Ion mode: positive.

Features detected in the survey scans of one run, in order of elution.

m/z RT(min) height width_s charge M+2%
604.558 15.57 8.9e1 9 - -
490.418 15.57 8.7e1 4 - -
582.576 15.57 6.5e1 3 - -
415.294 15.57 5.6e1 7 - -
149.022 15.57 5.4e1 24 - -
596.492 15.57 5.4e1 4 - -
643.563 15.57 4.4e1 5 - -
434.356 15.57 4.2e1 4 - -
428.408 15.57 4.1e1 8 - -
367.314 15.57 3.5e1 4 - -
518.456 15.58 1.4e2 26 - -
451.385 15.58 1.1e2 7 - -
487.381 15.58 1.0e2 18 - -
396.330 15.58 8.8e1 13 - -
443.324 15.58 8.0e1 3 - -
621.585 15.58 6.3e1 4 - -
145.955 15.58 5.3e1 6 - -
703.541 15.58 5.0e1 3 - -
661.484 15.58 3.7e1 4 - -
597.601 15.58 3.2e1 5 - -
512.507 15.58 1.2e2 13 1 -
584.493 15.58 1.1e2 9 - -
608.592 15.58 9.7e1 10 - -
455.412 15.58 8.0e1 3 - -
425.366 15.58 7.2e1 2 - -
630.578 15.58 6.7e1 5 - -
589.536 15.58 6.6e1 4 - -
554.442 15.58 6.4e1 10 - -
427.370 15.58 6.1e1 5 - -
486.378 15.58 5.2e1 7 - -
217.101 15.58 3.6e1 19 - -
466.420 15.59 1.5e2 30 - -
606.583 15.59 1.0e2 5 - -
473.366 15.59 9.8e1 20 - -
436.368 15.59 7.5e1 5 - -
499.384 15.59 7.3e1 4 - -
660.618 15.59 7.0e1 6 - -
485.489 15.59 5.3e1 11 - -
354.287 15.59 4.4e1 4 - -
530.453 15.60 1.2e2 14 - -
470.460 15.60 1.1e2 33 - -
634.615 15.60 8.3e1 9 - -
284.907 15.60 7.4e1 19 - -
409.345 15.60 6.9e1 18 - -
567.551 15.60 6.4e1 5 - -
394.341 15.60 5.7e1 5 - -
397.334 15.60 5.6e1 4 - -
361.245 15.60 4.2e1 9 - -
373.244 15.60 3.9e1 6 - -
732.562 15.60 3.9e1 7 - -
481.439 15.61 1.1e2 17 - -
485.373 15.61 1.1e2 10 - -
462.390 15.61 7.2e1 9 - -
659.526 15.61 6.9e1 5 - -
339.264 15.61 6.1e1 18 - -
514.413 15.61 5.7e1 8 - -
353.280 15.61 5.6e1 7 - -
551.511 15.62 1.4e2 5 - -
502.415 15.62 9.5e1 3 - -
622.608 15.62 9.2e1 18 - -
447.361 15.62 9.1e1 3 - -
459.342 15.62 8.1e1 7 - -
419.333 15.62 7.4e1 5 - -
553.438 15.62 6.9e1 3 - -
595.591 15.62 4.8e1 5 - -
525.400 15.62 4.6e1 6 - -
513.406 15.63 1.0e2 15 - -
527.521 15.63 5.2e1 6 - -
528.532 15.63 4.1e1 8 - -
369.321 15.63 3.9e1 3 - -
430.435 15.63 3.6e1 8 - -
529.430 15.64 1.4e2 35 - -
542.436 15.64 1.3e2 9 - -
561.501 15.64 1.3e2 13 - -
465.398 15.64 1.2e2 8 - -
557.456 15.64 1.2e2 5 - -
598.508 15.64 1.2e2 9 - -
476.404 15.64 1.1e2 9 - -
516.429 15.64 1.0e2 12 - -
490.430 15.64 9.8e1 13 - -
584.482 15.64 9.7e1 3 - -
243.880 15.64 8.8e1 2 - -
459.346 15.64 8.7e1 5 - -
595.502 15.64 7.1e1 3 - -
431.333 15.64 5.6e1 5 - -
555.555 15.64 5.5e1 7 - -
664.650 15.64 5.3e1 5 - -
367.301 15.64 4.4e1 3 - -
669.563 15.64 4.0e1 14 - -
471.465 15.64 4.0e1 10 - -
286.902 15.64 3.8e1 4 - -
681.560 15.64 3.7e1 6 - -
412.374 15.64 3.5e1 4 - -
511.490 15.64 1.2e2 21 - -
449.371 15.64 1.0e2 8 - -
601.519 15.64 8.9e1 6 - -
555.442 15.64 7.6e1 12 - -
377.296 15.64 7.2e1 7 - -
575.413 15.64 5.0e1 5 - -
420.340 15.64 4.7e1 13 - -
384.344 15.64 3.8e1 4 - -
402.286 15.64 3.7e1 5 - -
512.500 15.65 1.5e2 5 - -
445.326 15.65 1.4e2 14 - -
588.532 15.65 1.2e2 15 - -
425.361 15.65 8.7e1 5 - -
391.282 15.65 6.7e1 8 - -
486.392 15.65 6.5e1 6 - -
699.571 15.65 6.3e1 4 - -
415.301 15.65 6.0e1 7 - -
474.385 15.65 5.8e1 6 - -
652.657 15.65 5.5e1 9 - -
481.326 15.65 4.4e1 10 - -
674.648 15.65 4.2e1 4 - -
373.237 15.65 3.9e1 3 - -
243.882 15.66 9.5e1 18 - -
396.330 15.66 9.3e1 6 - -
541.437 15.66 8.5e1 7 - -
379.299 15.66 7.6e1 13 - -
223.987 15.66 7.3e1 15 - -
499.491 15.66 6.1e1 7 - -
469.332 15.66 3.4e1 4 - -
580.564 15.67 1.1e2 3 - -
587.515 15.67 1.0e2 7 - -
439.383 15.67 8.7e1 6 - -
471.350 15.67 6.0e1 4 - -
541.550 15.67 5.5e1 4 - -
282.270 15.67 4.8e1 9 - -
523.858 15.67 3.3e1 4 - -
533.475 15.68 1.2e2 6 - -
636.625 15.68 8.2e1 5 - -
408.355 15.68 6.8e1 5 - -
672.528 15.68 6.4e1 7 - -
460.362 15.68 5.0e1 5 - -
649.638 15.68 4.2e1 5 - -
730.546 15.68 4.2e1 5 - -
338.336 15.69 1.4e2 17 - -
544.464 15.69 1.1e2 5 - -
423.353 15.69 1.0e2 7 - -
553.535 15.69 1.0e2 11 - -
618.580 15.69 9.5e1 9 - -
499.393 15.69 9.4e1 8 - -
662.633 15.69 7.7e1 7 1 -
582.583 15.69 7.6e1 4 - -
609.591 15.69 6.9e1 4 - -
365.279 15.69 6.4e1 10 - -
458.348 15.69 4.7e1 8 - -
751.509 15.69 4.7e1 4 - -
472.479 15.69 4.0e1 5 - -
383.318 15.69 3.3e1 2 - -
481.431 15.69 1.2e2 3 - -
438.380 15.69 1.1e2 6 - -
353.277 15.69 6.8e1 7 - -
407.323 15.69 6.2e1 13 - -
384.339 15.69 6.0e1 8 - -
453.778 15.69 5.0e1 15 - -
393.310 15.69 5.0e1 17 - -
692.685 15.69 3.9e1 5 - -
286.908 15.69 3.9e1 4 - -
531.449 15.70 1.4e2 6 - -
602.547 15.70 1.1e2 11 - -
670.561 15.70 8.2e1 4 - -
366.313 15.70 7.8e1 11 - -
436.364 15.70 7.7e1 4 - -
643.518 15.70 7.3e1 6 - -
394.334 15.70 6.1e1 4 - -
499.500 15.70 5.5e1 11 - -
327.258 15.70 4.7e1 9 - -
666.676 15.70 3.5e1 6 - -
574.521 15.71 1.5e2 27 - -
452.395 15.71 1.2e2 26 - -
580.555 15.71 1.2e2 4 1 -
455.410 15.71 7.8e1 6 - -
616.457 15.71 7.6e1 6 - -
610.610 15.71 6.9e1 6 - -
630.478 15.71 6.1e1 3 - -
431.323 15.71 5.7e1 8 - -
145.956 15.71 5.5e1 10 - -
661.621 15.71 5.4e1 9 - -
375.263 15.71 5.2e1 7 - -
282.275 15.71 5.0e1 5 - -
503.417 15.72 1.2e2 4 - -
542.439 15.72 1.2e2 9 - -
498.391 15.72 1.0e2 10 - -
746.562 15.72 8.4e1 8 - -
500.506 15.72 5.1e1 11 - -
579.452 15.72 4.2e1 4 - -
363.275 15.73 7.6e1 6 - -
422.362 15.73 7.6e1 5 - -
553.433 15.73 6.6e1 4 - -
313.236 15.73 5.4e1 6 - -
556.564 15.73 5.0e1 3 - -
395.332 15.73 4.4e1 16 - -
600.503 15.74 1.4e2 13 - -
479.426 15.74 1.2e2 3 - -
502.419 15.74 7.8e1 3 - -
471.358 15.74 7.4e1 12 - -
428.405 15.74 4.7e1 6 - -
102.088 15.74 4.5e1 13 - -
678.256 15.74 4.1e1 6 - -
523.847 15.74 4.0e1 13 - -
481.437 15.75 1.3e2 3 - -
484.479 15.75 1.2e2 22 - -
467.419 15.75 1.1e2 15 - -
568.460 15.75 8.8e1 5 - -
527.528 15.75 7.8e1 12 - -
676.650 15.75 6.2e1 10 - -
367.298 15.75 5.2e1 3 - -
495.455 15.75 1.4e2 9 - -
527.424 15.75 1.1e2 32 - -
424.363 15.75 1.1e2 12 - -
593.573 15.75 6.8e1 5 - -
458.461 15.75 3.4e1 12 - -
505.434 15.76 1.4e2 12 - -
569.463 15.76 8.5e1 5 - -
664.647 15.76 6.4e1 3 - -
415.291 15.76 6.0e1 5 - -
339.263 15.76 5.3e1 7 - -
669.562 15.76 4.4e1 4 - -
551.514 15.77 1.5e2 6 - -
511.487 15.77 1.5e2 6 - -
553.537 15.77 1.3e2 5 - -
608.593 15.77 9.4e1 5 - -
596.595 15.77 7.6e1 5 - -
707.496 15.77 4.4e1 4 - -
704.522 15.77 3.8e1 10 - -
339.339 15.77 3.6e1 6 - -
447.354 15.78 1.2e2 11 - -
456.436 15.78 8.6e1 3 - -
488.403 15.78 8.3e1 11 - -
703.531 15.78 7.7e1 5 - -
472.364 15.78 5.4e1 9 - -
663.638 15.78 4.7e1 8 - -
482.823 15.78 3.9e1 14 - -
142.989 15.78 3.9e1 8 - -
361.247 15.78 3.6e1 4 - -
475.391 15.79 1.4e2 18 - -
467.411 15.79 1.3e2 5 - -
481.429 15.79 1.2e2 3 - -
438.381 15.79 1.2e2 4 - -
587.505 15.79 1.2e2 8 - -
650.631 15.79 8.7e1 3 - -
660.613 15.79 8.1e1 5 - -
429.311 15.79 8.0e1 14 - -
657.548 15.79 7.9e1 7 - -
627.531 15.79 7.6e1 4 - -
671.563 15.79 7.4e1 4 - -
146.980 15.79 6.0e1 39 - -
672.624 15.79 4.8e1 4 - -
364.266 15.79 3.3e1 5 - -
539.521 15.80 1.5e2 20 - -
544.462 15.80 1.2e2 11 - -
582.579 15.80 1.0e2 6 1 -
486.386 15.80 7.3e1 15 - -
485.482 15.80 5.5e1 8 - -
528.542 15.80 5.3e1 13 - -
455.329 15.80 5.1e1 6 - -
666.654 15.80 4.9e1 3 - -
542.559 15.80 4.3e1 4 - -
529.422 15.80 1.6e2 11 - -
559.479 15.80 1.3e2 17 - -
589.523 15.80 1.2e2 14 - -
401.280 15.80 1.1e2 11 - -
653.563 15.80 6.3e1 5 - -
511.381 15.80 6.2e1 6 - -
497.360 15.80 4.8e1 5 - -
530.442 15.81 1.2e2 10 - -
618.572 15.81 1.1e2 10 - -
490.417 15.81 1.0e2 12 - -
397.213 15.81 1.0e2 9 - -
599.497 15.81 9.9e1 5 - -
567.551 15.81 9.6e1 12 - -
377.293 15.81 7.9e1 7 - -
513.514 15.81 6.2e1 11 - -
500.392 15.81 5.6e1 14 - -
678.241 15.81 4.3e1 10 - -
245.877 15.81 3.6e1 13 - -
449.371 15.82 1.3e2 8 - -
497.469 15.82 1.3e2 13 - -
616.565 15.82 9.7e1 5 - -
684.576 15.82 8.4e1 5 - -
351.264 15.82 8.1e1 27 - -
664.662 15.82 6.1e1 4 - -
662.650 15.82 6.0e1 4 - -
291.247 15.82 5.9e1 27 - -
444.329 15.82 5.0e1 5 - -
352.292 15.82 4.3e1 3 - -
413.373 15.82 4.2e1 5 - -
395.214 15.83 1.6e2 10 - -
466.414 15.83 1.4e2 9 - -
601.513 15.83 1.3e2 3 - -
516.434 15.83 1.0e2 14 - -
583.484 15.83 9.3e1 6 - -
640.564 15.83 8.2e1 4 - -
407.328 15.83 7.4e1 24 - -
660.486 15.83 6.8e1 7 - -
313.231 15.83 6.6e1 10 - -
499.490 15.83 6.5e1 7 - -
282.274 15.83 4.8e1 9 - -
361.252 15.83 4.4e1 4 - -
686.186 15.83 3.7e1 12 - -
600.505 15.84 1.6e2 4 - -
565.531 15.84 1.5e2 21 - -
439.382 15.84 1.1e2 9 - -
620.591 15.84 1.1e2 19 - -
357.257 15.84 9.7e1 11 - -
443.334 15.84 8.6e1 3 - -
540.422 15.84 7.9e1 9 - -
446.344 15.84 7.2e1 15 - -
273.163 15.84 6.8e1 12 - -
672.516 15.84 6.7e1 5 - -
676.660 15.84 6.5e1 7 - -
790.579 15.84 6.2e1 7 - -
696.590 15.84 5.6e1 4 - -
339.261 15.84 5.5e1 5 - -
688.497 15.84 4.2e1 6 - -
373.251 15.84 4.1e1 7 - -
745.571 15.84 4.0e1 3 - -
628.528 15.85 1.3e2 4 - -
591.536 15.85 1.3e2 6 - -
670.566 15.85 1.1e2 17 - -
612.520 15.85 1.1e2 8 - -
659.521 15.85 9.4e1 5 - -
457.340 15.85 7.5e1 18 - -
674.638 15.85 6.1e1 8 - -
337.254 15.85 4.2e1 4 - -
195.119 15.85 3.3e1 6 - -
512.505 15.85 1.5e2 20 - -
557.463 15.85 1.3e2 23 - -
401.278 15.85 1.3e2 3 1 -
409.344 15.85 9.2e1 19 - -
660.630 15.85 7.8e1 9 - -
472.476 15.85 4.4e1 3 - -
485.373 15.86 1.5e2 8 - -
541.434 15.86 1.0e2 11 - -
502.412 15.86 9.7e1 20 - -
703.547 15.86 9.2e1 7 - -
646.599 15.86 9.1e1 9 - -
471.359 15.86 8.4e1 4 - -
455.424 15.86 7.2e1 3 - -
410.919 15.86 7.0e1 10 - -
375.262 15.86 6.0e1 9 - -
393.308 15.86 5.0e1 8 - -
463.385 15.87 1.4e2 29 - -
498.492 15.87 1.4e2 38 - -
579.541 15.87 1.3e2 8 - -
575.515 15.87 1.3e2 24 - -
411.353 15.87 9.6e1 7 - -
699.583 15.87 9.3e1 4 - -
595.503 15.87 9.1e1 6 - -
790.586 15.87 5.8e1 5 - -
389.277 15.87 5.8e1 7 - -
678.245 15.87 4.8e1 3 - -
740.630 15.87 4.7e1 6 - -
666.671 15.87 4.5e1 14 - -
533.464 15.88 1.5e2 21 - -
594.585 15.88 1.3e2 10 - -
453.398 15.88 1.3e2 29 - -
483.455 15.88 1.2e2 13 - -
513.407 15.88 1.1e2 7 - -
643.542 15.88 8.8e1 4 - -
596.489 15.88 8.6e1 4 - -
456.438 15.88 8.1e1 10 - -
341.278 15.88 7.2e1 7 - -
539.402 15.88 6.7e1 4 - -
500.500 15.88 5.2e1 4 - -
514.520 15.88 4.8e1 3 - -
704.687 15.88 4.4e1 3 - -
249.182 15.88 3.8e1 4 - -
702.532 15.89 1.3e2 29 - -
490.415 15.89 1.1e2 5 - -
635.566 15.89 9.9e1 4 - -
406.923 15.89 9.5e1 9 - -
351.266 15.89 7.2e1 4 - -
395.333 15.89 4.3e1 4 - -
408.921 15.90 1.3e2 9 - -
620.578 15.90 1.3e2 7 - -
504.434 15.90 1.2e2 20 - -
433.341 15.90 1.1e2 38 - -
622.613 15.90 1.1e2 13 - -
555.448 15.90 1.1e2 9 - -
629.523 15.90 9.8e1 3 - -
616.458 15.90 9.2e1 3 - -
391.285 15.90 9.0e1 9 - -
746.554 15.90 8.6e1 7 - -
514.418 15.90 8.0e1 8 - -
338.333 15.90 7.4e1 4 - -
367.300 15.90 6.4e1 8 - -
499.499 15.90 5.6e1 7 - -
513.510 15.90 5.4e1 6 - -
405.324 15.90 5.0e1 7 - -
834.612 15.90 3.7e1 11 - -
586.493 15.91 1.5e2 6 - -
631.526 15.91 1.2e2 3 - -
632.582 15.91 1.1e2 8 - -
464.400 15.91 1.1e2 22 - -
616.558 15.91 1.0e2 7 - -
582.583 15.91 9.9e1 9 - -
596.598 15.91 8.2e1 3 - -
394.336 15.91 7.5e1 13 - -
